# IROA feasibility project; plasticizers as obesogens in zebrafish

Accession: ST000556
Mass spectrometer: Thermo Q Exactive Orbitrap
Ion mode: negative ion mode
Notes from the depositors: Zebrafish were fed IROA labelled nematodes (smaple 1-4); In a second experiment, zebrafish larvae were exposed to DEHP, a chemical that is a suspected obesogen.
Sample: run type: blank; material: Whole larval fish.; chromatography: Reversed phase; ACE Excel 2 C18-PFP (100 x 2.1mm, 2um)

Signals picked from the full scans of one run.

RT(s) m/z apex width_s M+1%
688 697.246 5.1e4 2 42
688 399.121 4.8e4 2 -
688 501.079 3.4e4 2 -
688 449.065 3.0e4 2 -
688 687.219 2.1e4 1 -
688 155.108 2.8e4 2 -
688 765.236 2.3e4 1 -
689 229.422 2.1e4 3 -
689 429.080 2.1e4 2 -
689 120.057 2.1e4 4 -
689 126.881 1.8e4 2 -
689 387.096 1.4e4 1 -
689 237.116 6.0e4 2 -
689 507.094 3.6e4 2 -
689 80.974 3.6e4 295 -
689 128.959 1.4e4 110 -
689 213.015 1.3e5 8 8
689 248.980 4.4e4 5 -
689 146.961 4.2e4 51 -
689 196.025 2.7e4 23 22
689 121.030 2.0e4 8 -
689 176.936 1.6e4 9 -
689 176.960 1.5e4 43 -
689 294.985 1.4e4 4 -
690 164.927 7.0e4 54 -
690 158.978 4.8e4 41 -
690 175.959 3.8e4 43 -
690 164.957 3.0e4 117 -
690 87.008 2.1e4 109 -
690 89.024 1.8e4 136 -
690 130.041 1.8e4 7 -
690 265.109 1.7e4 2 -
690 127.015 1.7e4 7 -
690 96.969 1.1e5 137 -
691 318.980 1.9e4 3 -
691 242.943 1.0e5 66 -
691 166.924 2.4e4 43 -
691 362.970 2.4e4 3 -
691 265.142 2.0e4 2 -
691 249.113 1.4e4 3 -
